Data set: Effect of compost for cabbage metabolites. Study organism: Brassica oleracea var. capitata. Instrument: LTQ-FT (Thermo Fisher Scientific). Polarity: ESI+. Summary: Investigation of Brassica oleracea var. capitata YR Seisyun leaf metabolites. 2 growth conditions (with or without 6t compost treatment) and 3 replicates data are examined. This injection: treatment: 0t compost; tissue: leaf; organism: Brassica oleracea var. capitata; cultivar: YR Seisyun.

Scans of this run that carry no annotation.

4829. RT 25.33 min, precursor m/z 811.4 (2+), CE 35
{"peaks": [[308.3, 3], [456.2, 2], [666.2, 11], [667.1, 2], [680.1, 46], [681.0, 10], [722.7, 10], [723.5, 4], [727.8, 2], [736.6, 100], [737.5, 23], [780.2, 3], [787.9, 6], [788.5, 14], [793.2, 5], [794.0, 6], [801.9, 4], [994.4, 3], [995.5, 3], [1065.5, 6], [1066.4, 5], [1164.6, 13], [1165.6, 11], [1166.5, 5], [1221.7, 6], [1222.7, 6], [1223.6, 3]]}

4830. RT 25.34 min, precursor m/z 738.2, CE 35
{"peaks": [[207.2, 14], [208.2, 7], [351.1, 16], [352.1, 7], [369.0, 100], [370.1, 82], [560.1, 2], [576.2, 6], [681.2, 7], [720.0, 5]]}

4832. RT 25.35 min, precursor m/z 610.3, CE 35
{"peaks": [[174.2, 2], [195.2, 14], [224.3, 2], [236.2, 8], [348.1, 2], [365.2, 11], [366.2, 4], [368.2, 11], [369.2, 3], [397.2, 100], [398.3, 24], [413.3, 2], [434.1, 2], [436.1, 15], [437.2, 3], [448.2, 96], [449.3, 22], [577.3, 21], [578.3, 10], [591.3, 3], [592.3, 3]]}

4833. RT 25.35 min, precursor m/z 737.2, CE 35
{"peaks": [[207.2, 14], [351.1, 12], [369.0, 100], [574.5, 2]]}

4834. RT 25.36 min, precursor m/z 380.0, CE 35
{"peaks": [[311.9, 100]]}

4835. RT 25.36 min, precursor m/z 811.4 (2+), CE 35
{"peaks": [[456.3, 2], [666.1, 14], [666.9, 2], [680.1, 53], [681.0, 10], [722.7, 14], [723.6, 3], [727.7, 4], [728.5, 2], [736.6, 100], [737.5, 25], [787.8, 11], [788.5, 14], [793.1, 9], [794.0, 4], [801.5, 3], [802.2, 4], [994.3, 4], [995.4, 3], [1065.5, 6], [1066.5, 5], [1164.5, 18], [1165.5, 13], [1166.5, 4], [1221.6, 7], [1222.6, 6], [1223.6, 3]]}

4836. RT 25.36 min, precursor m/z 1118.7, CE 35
{"peaks": [[377.2, 40], [395.2, 100], [406.0, 11], [535.6, 64], [614.7, 42], [637.5, 17], [739.3, 80], [924.2, 83], [938.4, 18], [946.3, 29], [1068.9, 58], [1100.8, 24]]}

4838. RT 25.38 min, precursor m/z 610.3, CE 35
{"peaks": [[174.2, 3], [195.1, 13], [224.1, 3], [236.2, 7], [365.2, 11], [366.3, 4], [368.1, 11], [369.2, 2], [397.2, 92], [398.2, 24], [434.2, 2], [436.1, 13], [437.2, 3], [448.2, 100], [449.3, 24], [577.3, 21], [578.3, 9], [591.2, 2], [592.2, 3]]}

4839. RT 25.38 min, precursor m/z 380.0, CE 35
{"peaks": [[311.9, 100]]}

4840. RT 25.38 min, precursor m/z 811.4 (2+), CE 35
{"peaks": [[308.1, 4], [456.2, 3], [538.3, 2], [666.1, 18], [667.1, 4], [680.1, 67], [681.0, 13], [722.6, 14], [723.5, 4], [727.7, 7], [728.4, 3], [736.3, 71], [737.0, 100], [737.9, 4], [788.2, 24], [788.9, 6], [792.7, 2], [793.6, 14], [794.4, 2], [801.8, 7], [994.4, 5], [995.5, 3], [1065.5, 6], [1066.5, 7], [1164.5, 21], [1165.6, 14], [1166.7, 6], [1221.6, 9], [1222.5, 6], [1223.7, 3]]}

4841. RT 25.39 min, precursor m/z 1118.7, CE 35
{"peaks": [[743.1, 19], [824.2, 25], [920.1, 20], [944.3, 19], [956.1, 57], [1002.2, 35], [1046.0, 15], [1063.8, 100], [1100.1, 71], [1101.5, 46]]}

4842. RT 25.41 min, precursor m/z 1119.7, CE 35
{"peaks": [[529.1, 12], [707.2, 17], [731.3, 41], [796.5, 8], [835.8, 29], [853.0, 81], [863.3, 26], [876.5, 10], [895.4, 50], [957.4, 39], [972.6, 22], [1003.4, 20], [1042.9, 100], [1101.3, 40]]}
